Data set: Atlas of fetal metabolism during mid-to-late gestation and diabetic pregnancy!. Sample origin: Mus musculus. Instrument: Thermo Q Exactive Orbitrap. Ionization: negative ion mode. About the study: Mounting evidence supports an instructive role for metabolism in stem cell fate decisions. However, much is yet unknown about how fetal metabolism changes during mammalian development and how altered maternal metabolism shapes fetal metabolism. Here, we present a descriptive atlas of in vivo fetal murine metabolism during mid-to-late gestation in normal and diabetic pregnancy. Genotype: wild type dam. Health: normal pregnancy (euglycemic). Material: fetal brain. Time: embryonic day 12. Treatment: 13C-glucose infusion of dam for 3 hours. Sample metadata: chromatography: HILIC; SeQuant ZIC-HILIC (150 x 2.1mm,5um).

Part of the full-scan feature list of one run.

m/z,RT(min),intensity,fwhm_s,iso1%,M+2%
114.9999,18.32,3.2e4,44,-,-
131.9665,18.32,3.1e4,21,-,-
190.9538,18.32,3.0e4,17,-,-
359.8907,18.32,2.7e4,30,-,-
737.4151,18.32,2.5e4,21,-,-
163.9928,18.32,2.3e4,24,-,-
157.0857,18.32,2.3e4,62,-,-
158.9872,18.32,2.0e4,17,-,-
123.0019,18.38,1.9e5,17,-,-
183.0278,18.38,1.2e5,69,-,-
620.7817,18.38,1.1e5,14,-,-
122.9311,18.38,1.1e5,21,-,-
673.7637,18.38,1.0e5,14,-,-
726.7461,18.38,9.9e4,14,-,-
189.0062,18.38,9.6e4,17,-,-
693.7588,18.38,8.9e4,10,33,-
567.7992,18.38,8.7e4,14,-,-
100.9963,18.38,8.0e4,35,-,-
640.7768,18.38,6.3e4,17,-,-
167.0129,18.38,6.1e4,21,-,-
662.7730,18.38,6.0e4,21,-,-
229.0224,18.38,5.3e4,21,-,-
779.7280,18.38,5.2e4,24,-,-
99.0413,18.38,4.9e4,34,-,-
100.9713,18.38,4.7e4,34,-,-
164.9768,18.38,4.7e4,27,-,-
122.9848,18.38,4.7e4,24,-,-
832.7096,18.38,4.3e4,14,-,-
185.0265,18.38,3.9e4,99,-,-
772.7398,18.38,3.5e4,24,-,-
145.0201,18.38,3.3e4,31,-,-
99.0048,18.38,3.0e4,41,-,-
799.7270,18.38,2.9e4,24,-,-
140.9591,18.38,2.0e4,17,-,-
757.7455,18.38,2.0e4,24,-,-
221.1813,18.38,1.5e4,58,-,-
355.8718,18.44,2.3e5,14,-,-
375.8679,18.44,2.1e5,14,-,-
628.7687,18.44,1.6e5,14,-,-
840.6969,18.44,1.5e5,14,-,-
100.9581,18.44,1.5e5,24,-,-
522.8044,18.44,1.5e5,17,-,-
182.9876,18.44,1.1e5,73,-,-
100.9737,18.44,1.1e5,34,-,-
734.7318,18.44,9.5e4,14,-,-
587.7955,18.44,8.7e4,21,-,-
183.0303,18.44,8.3e4,35,-,-
562.7972,18.44,7.7e4,14,-,-
122.9518,18.44,7.4e4,31,-,-
166.9342,18.44,2.2e4,55,-,-
184.9402,18.44,2.0e4,21,-,-
456.8331,18.49,1.8e5,17,-,-
100.9729,18.49,9.7e4,51,-,-
328.8873,18.49,5.4e4,14,-,-
394.8588,18.49,5.4e4,14,-,-
372.8770,18.49,4.6e4,14,-,-
312.8744,18.49,3.9e4,17,-,-
293.8978,18.49,3.1e4,14,-,-
100.9787,18.49,2.3e4,54,-,-
114.9502,18.49,2.3e4,274,-,-
222.9228,18.55,1.4e5,38,-,-
178.9328,18.55,1.3e5,31,-,-
472.8068,18.55,1.1e5,13,-,-
187.9332,18.55,1.0e5,24,-,-
266.9130,18.55,5.9e4,20,-,-
368.8408,18.55,3.5e4,14,-,-
282.9024,18.55,3.3e4,13,-,-
95.0036,18.55,2.6e4,113,-,-
182.8986,18.61,9.3e4,31,-,-
426.8066,18.61,8.7e4,17,-,-
388.8510,18.61,6.6e4,17,-,-
328.8485,18.61,5.9e4,24,-,-
344.8611,18.61,3.6e4,20,-,-
204.8347,18.61,2.7e4,20,-,-
382.8170,18.66,2.3e5,20,-,-
464.7621,18.66,2.2e5,21,-,-
244.9309,18.66,1.1e5,35,-,-
564.7183,18.66,7.9e4,20,-,-
466.7601,18.66,6.2e4,17,-,-
504.7547,18.66,5.8e4,14,-,-
306.8667,18.66,5.0e4,24,-,-
384.8150,18.66,4.7e4,14,-,-
269.8795,18.66,4.3e4,27,-,-
138.9216,18.66,4.3e4,41,-,-
360.8351,18.66,4.0e4,24,-,-
366.8687,18.66,3.3e4,27,-,-
488.8066,18.66,3.3e4,14,-,-
566.7170,18.66,3.2e4,17,-,-
163.9354,18.66,3.1e4,31,-,-
182.8645,18.66,2.7e4,38,-,-
182.9794,18.66,2.2e4,93,-,-
180.9509,18.66,2.2e4,31,-,-
204.9440,18.66,1.6e4,17,-,-
398.7908,18.72,2.2e5,27,-,-
442.7806,18.72,1.5e5,31,-,-
161.9562,18.72,1.3e5,35,-,-
216.9298,18.72,6.8e4,35,-,-
482.7345,18.72,5.7e4,27,-,-
182.9960,18.72,5.3e4,48,-,-
602.6737,18.72,4.9e4,20,-,-
664.6739,18.72,3.8e4,24,-,-
520.7266,18.72,3.0e4,20,-,-
406.8226,18.72,2.9e4,34,-,-
238.8969,18.78,2.3e5,27,-,-
480.7362,18.78,1.8e5,31,-,-
404.8247,18.78,1.5e5,27,-,-
160.8929,18.78,8.9e4,31,-,-
72.9515,18.78,8.9e4,31,-,-
158.9488,18.78,7.8e4,35,-,-
542.7362,18.78,6.9e4,21,-,-
620.7103,18.78,6.5e4,35,-,-
400.7888,18.78,6.4e4,27,-,-
198.8286,18.78,6.1e4,27,-,-
240.8952,18.78,4.6e4,21,-,-
236.7619,18.78,4.6e4,31,-,-
220.9725,18.78,4.3e4,31,-,-
220.7982,18.78,4.1e4,27,-,-
298.8756,18.78,4.0e4,38,-,-
444.7786,18.78,3.9e4,24,-,-
280.8492,18.78,3.9e4,21,-,-
384.8410,18.78,3.9e4,27,-,-
220.8977,18.78,3.5e4,27,-,-
220.8484,18.78,3.2e4,21,-,-
604.7366,18.78,2.7e4,38,-,-
139.9297,18.78,2.1e4,21,-,-
194.9357,18.78,2.0e4,59,-,-
177.9302,18.83,1.9e5,27,-,-
496.7100,18.83,1.8e5,42,-,-
116.9625,18.83,1.8e5,38,-,-
382.8429,18.83,1.8e5,24,-,-
520.7542,18.83,1.5e5,27,-,-
360.8610,18.83,1.3e5,24,-,-
558.7101,18.83,1.1e5,38,-,-
344.8222,18.83,1.0e5,31,-,-
285.8534,18.83,1.0e5,27,-,-
498.7084,18.83,9.6e4,42,-,-
580.6923,18.83,9.2e4,38,-,-
460.7526,18.83,9.1e4,27,-,-
159.0051,18.83,8.4e4,45,-,-
160.9550,18.83,8.1e4,31,-,-
160.9275,18.83,8.0e4,38,-,-
284.8848,18.83,7.7e4,27,-,-
72.9621,18.83,7.6e4,24,-,-
198.9137,18.83,7.3e4,27,-,-
658.6664,18.83,6.4e4,55,-,-
100.9632,18.83,6.3e4,34,-,-
266.0101,18.83,6.1e4,86,-,-
522.7529,18.83,5.9e4,31,-,-
376.8091,18.83,5.8e4,27,-,-
116.9501,18.83,5.7e4,38,-,-
618.6477,18.83,5.6e4,38,-,-
198.8759,18.83,5.5e4,24,-,-
198.9118,18.83,5.5e4,24,-,-
72.9704,18.83,5.4e4,28,-,-
176.9377,18.83,5.2e4,35,-,-
642.6923,18.83,4.9e4,17,-,-
154.8947,18.83,4.7e4,24,-,-
119.0002,18.83,4.6e4,31,-,-
236.8235,18.83,4.5e4,24,-,-
196.9248,18.83,4.4e4,31,-,-
138.9236,18.83,4.0e4,21,-,-
198.8964,18.83,3.9e4,24,-,-
130.9738,18.83,3.8e4,38,-,-
509.7313,18.83,3.7e4,31,-,-
718.6029,18.83,3.6e4,48,-,-
224.8825,18.83,3.6e4,27,-,-
154.9207,18.83,3.5e4,17,-,-
578.6855,18.83,3.5e4,21,-,-
158.9104,18.83,3.5e4,24,-,-
160.9744,18.83,3.1e4,48,-,-
182.9034,18.83,3.1e4,38,-,-
569.7002,18.83,3.0e4,45,-,-
362.7944,18.83,2.9e4,24,-,-
141.9534,18.83,2.8e4,35,-,-
536.7019,18.83,2.8e4,35,-,-
118.9906,18.83,2.7e4,31,-,-
818.5598,18.83,2.7e4,41,-,-
238.8840,18.83,2.6e4,69,-,-
644.6907,18.83,2.5e4,24,-,-
620.6456,18.83,2.4e4,45,-,-
796.5783,18.83,2.4e4,55,-,-
758.6222,18.83,2.3e4,52,-,-
240.8625,18.83,2.3e4,21,-,-
96.0092,18.83,2.1e4,28,-,-
619.6782,18.83,1.8e4,38,-,-
160.9358,18.83,1.8e4,38,-,-
198.9224,18.83,1.6e4,17,-,-
115.9741,18.89,2.3e5,34,-,-
242.8943,18.89,2.0e5,27,-,-
141.9722,18.89,1.8e5,34,-,-
376.7701,18.89,1.8e5,24,-,-
536.7281,18.89,1.7e5,28,-,-
474.7285,18.89,1.6e5,52,-,-
256.8692,18.89,1.4e5,24,-,-
240.8566,18.89,1.3e5,27,-,-
400.8146,18.89,1.2e5,24,-,-
512.6837,18.89,8.8e4,52,-,-
156.9382,18.89,8.7e4,86,-,-
596.6663,18.89,8.7e4,48,-,-
98.9472,18.89,8.5e4,21,-,-
